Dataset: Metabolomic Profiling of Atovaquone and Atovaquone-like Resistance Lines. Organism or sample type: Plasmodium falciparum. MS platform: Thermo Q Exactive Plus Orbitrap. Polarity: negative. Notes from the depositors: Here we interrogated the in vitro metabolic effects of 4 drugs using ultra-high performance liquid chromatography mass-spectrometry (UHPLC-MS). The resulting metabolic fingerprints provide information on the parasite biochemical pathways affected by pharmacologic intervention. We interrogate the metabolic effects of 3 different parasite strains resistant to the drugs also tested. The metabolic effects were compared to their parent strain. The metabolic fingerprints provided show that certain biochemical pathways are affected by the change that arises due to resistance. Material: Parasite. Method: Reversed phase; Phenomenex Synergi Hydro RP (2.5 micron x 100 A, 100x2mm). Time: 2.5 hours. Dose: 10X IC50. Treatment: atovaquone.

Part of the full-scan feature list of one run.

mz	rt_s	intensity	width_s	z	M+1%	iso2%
118.927	180	1.3e5	111	-	-	-
198.932	180	1.1e5	42	-	-	-
152.064	180	9.0e4	121	-	-	-
218.140	180	6.0e5	344	1	12	-
134.047	182	6.9e5	8	1	6	-
233.078	182	6.3e5	8	1	9	-
207.967	182	4.6e5	111	-	-	-
232.975	182	4.6e5	47	-	-	-
181.010	182	1.6e5	107	-	-	-
115.076	182	8.9e4	129	-	-	-
141.056	182	9.1e4	127	-	-	-
260.089	184	3.1e5	9	1	11	-
253.086	185	6.2e5	8	1	8	4
217.119	185	1.4e5	6	-	-	-
285.070	186	1.8e5	8	1	10	-
460.180	187	1.4e5	10	1	18	-
246.073	190	4.0e5	9	-	-	-
301.065	190	1.4e5	10	1	10	-
274.104	191	9.2e4	9	-	-	-
412.220	192	4.1e5	7	1	19	-
201.124	193	3.2e5	8	1	9	-
395.191	193	1.7e5	8	1	17	-
169.048	195	2.7e5	44	-	-	-
178.973	195	2.2e5	42	-	-	-
381.009	195	1.1e5	33	-	-	-
135.045	195	9.9e4	40	-	-	-
223.020	195	6.4e5	42	1	7	-
305.023	197	1.7e5	34	-	-	-
201.025	197	1.0e5	47	-	-	-
299.006	197	5.0e5	42	1	11	-
127.001	198	2.3e5	43	-	-	-
236.971	198	1.1e5	43	-	-	-
336.120	199	9.0e4	6	-	-	-
202.987	201	1.5e5	40	-	-	-
375.152	202	1.2e5	15	-	-	-
250.031	204	3.8e5	5	1	8	-
326.017	204	1.7e5	4	1	8	-
260.089	204	1.4e5	9	-	-	-
187.109	204	1.2e5	6	-	-	-
214.033	204	8.9e4	5	-	-	-
244.014	205	6.0e5	6	1	8	-
359.045	205	1.1e5	5	1	15	-
266.005	206	2.1e5	7	-	-	-
353.028	206	1.9e5	5	1	13	-
285.964	206	1.6e5	5	1	11	-
258.978	206	1.1e5	8	-	-	-
247.093	206	1.4e5	8	1	9	-
159.939	207	1.5e5	53	-	-	-
160.935	207	3.8e5	9	-	-	-
484.116	207	2.7e5	8	1	22	-
146.076	207	1.6e5	7	-	-	-
506.098	207	9.5e4	10	-	-	-
146.027	208	4.2e5	4	-	-	-
237.088	208	3.8e5	6	1	15	-
129.039	208	2.9e5	3	-	-	-
331.055	208	2.2e5	17	1	12	-
500.081	208	1.9e5	11	1	18	-
115.921	208	1.9e5	2	-	-	-
515.045	208	1.8e5	14	-	-	-
146.019	209	1.1e5	2	-	-	-
384.141	209	2.4e5	6	1	20	-
100.934	209	1.4e5	5	-	-	-
213.053	210	1.8e5	7	-	-	-
406.123	210	1.1e5	6	-	-	-
146.238	210	1.0e5	4	-	-	-
478.099	211	4.6e5	15	1	18	-
146.081	211	2.5e5	6	-	-	-
115.076	211	1.1e5	10	-	-	-
734.258	212	2.4e5	8	-	-	-
233.078	212	2.1e5	10	-	-	-
246.971	212	1.7e5	14	-	-	-
734.760	212	9.6e4	7	-	-	-
349.019	212	9.1e4	11	-	-	-
145.795	213	3.1e5	5	-	-	-
493.063	213	2.4e5	16	1	24	-
146.296	213	1.8e5	12	-	-	-
587.205	213	1.4e5	10	1	33	-
183.970	213	5.5e5	15	-	-	-
133.014	213	9.0e4	14	-	-	-
201.981	214	4.2e5	15	-	-	-
347.018	214	1.8e5	17	-	-	-
129.019	214	1.6e5	11	-	-	-
146.014	215	4.5e5	8	-	-	-
146.298	215	1.9e5	9	-	-	-
146.028	215	6.2e5	6	-	-	-
146.077	215	4.1e5	5	-	-	-
145.795	215	3.6e5	6	-	-	-
146.082	215	3.1e5	5	-	-	-
660.731	216	9.7e4	9	-	-	-
412.134	217	3.0e5	9	1	27	-
146.021	217	2.0e5	8	-	-	-
146.023	217	4.2e5	3	-	-	-
146.078	217	4.0e5	7	-	-	-
146.014	217	3.8e5	4	-	-	-
145.880	217	1.7e5	9	-	-	-
146.071	217	1.5e5	12	-	-	-
146.068	218	5.5e5	2	-	-	-
121.030	218	3.1e5	6	-	-	-
146.025	218	3.6e5	9	-	-	-
300.120	218	2.6e5	10	-	-	-
146.009	218	2.0e5	6	-	-	-
146.015	219	2.7e5	5	-	-	-
146.212	219	1.5e5	12	-	-	-
254.116	220	4.2e5	8	-	-	-
146.072	220	1.4e5	10	-	-	-
101.061	220	1.1e5	278	-	-	-
401.169	220	9.4e4	6	-	-	-
376.136	220	9.2e4	9	-	-	-
146.082	220	1.7e5	6	-	-	-
146.064	221	5.0e5	3	-	-	-
146.068	221	3.0e5	2	-	-	-
561.136	222	1.8e5	9	1	22	-
429.047	222	1.9e5	11	1	16	-
567.153	222	1.1e5	9	1	21	-
230.080	223	5.1e5	9	-	-	-
327.060	223	1.5e5	11	-	-	-
185.093	224	4.0e5	9	-	-	-
481.155	224	6.7e5	8	1	19	-
459.173	224	3.2e5	7	1	20	-
146.069	225	9.6e4	4	-	-	-
329.008	225	3.8e5	9	1	8	-
612.263	226	1.3e5	5	1	24	-
634.245	226	9.5e4	6	1	29	-
229.117	227	1.2e5	7	-	-	-
203.067	227	1.0e5	11	-	-	-
414.083	227	9.5e4	11	1	20	-
551.208	227	8.9e4	8	1	30	-
404.155	228	2.6e5	8	1	20	-
420.100	228	1.2e5	13	-	-	-
159.939	230	1.5e5	65	-	-	-
372.189	230	9.1e4	8	1	19	-
158.939	230	6.3e5	141	-	-	-
311.086	230	5.9e5	11	-	-	-
168.028	230	5.4e5	25	1	6	-
244.014	230	4.5e5	22	1	7	-
373.209	230	2.0e5	9	1	17	-
237.091	230	1.8e5	43	-	-	-
114.934	230	1.7e5	128	-	-	-
327.051	230	1.3e5	11	1	15	-
333.068	230	9.9e4	10	1	17	-
289.115	231	3.3e5	11	1	12	-
141.056	231	9.5e4	202	-	-	-
296.136	233	2.5e5	7	1	12	-
274.104	235	3.0e5	13	1	12	-
217.083	235	1.9e5	11	1	11	-
250.031	235	3.4e5	23	1	8	-
326.017	235	1.3e5	22	1	10	-
191.073	235	1.2e5	28	-	-	-
242.080	239	9.2e4	34	-	-	-
219.077	240	1.8e5	7	1	11	-
314.136	243	8.9e4	13	1	17	-
127.001	244	2.2e5	25	-	-	-
232.975	245	4.0e5	31	-	-	-
156.991	245	1.8e5	32	-	-	-
218.006	246	2.0e5	29	-	-	-
223.020	248	5.4e5	25	-	-	-
142.020	248	4.2e5	31	-	-	-
169.048	248	2.3e5	28	1	7	-
178.973	248	1.9e5	24	-	-	-
202.987	248	1.4e5	24	-	-	-
236.971	248	1.1e5	28	-	-	-
341.147	249	6.3e5	8	1	14	-
140.012	249	1.5e5	33	-	-	-
305.023	249	1.4e5	22	-	-	-
299.006	251	4.6e5	24	-	-	-
381.009	251	9.2e4	21	1	16	-
234.976	251	2.6e5	30	-	-	-
201.025	252	1.0e5	30	-	-	-
250.093	254	1.6e5	11	1	10	-
203.973	254	1.2e5	31	-	-	-
431.178	254	1.8e5	8	1	17	-
301.065	257	1.8e5	10	-	-	-
312.001	257	1.3e5	9	1	13	-
236.015	257	3.9e5	8	1	7	-
276.084	257	2.3e5	12	-	-	-
219.044	257	2.1e5	21	-	-	-
229.998	258	4.8e5	23	-	-	-
132.045	258	1.1e5	3	-	-	-
309.032	260	3.0e5	17	-	-	-
251.989	260	1.7e5	19	-	-	-
324.997	260	1.4e5	18	-	-	-
160.935	261	3.2e5	21	-	-	-
115.921	261	2.2e5	47	-	-	-
100.934	261	1.3e5	69	-	-	-
303.015	262	1.4e5	15	-	-	-
139.045	262	1.2e5	11	-	-	-
363.036	262	1.5e5	16	-	-	-
441.062	262	1.4e5	9	-	-	-
116.007	262	1.2e5	12	-	-	-
303.024	262	1.2e5	12	-	-	-
314.042	262	9.3e4	17	-	-	-
265.068	263	4.3e5	10	-	-	-
436.052	263	3.6e5	10	1	15	-
132.015	263	2.6e5	5	-	-	-
230.007	263	2.4e5	15	-	-	-
133.027	263	1.9e5	13	-	-	-
304.984	263	1.4e5	20	1	10	-
322.990	263	1.3e5	12	-	-	-
92.047	263	1.3e5	12	-	-	-
317.979	263	5.4e5	12	1	6	2
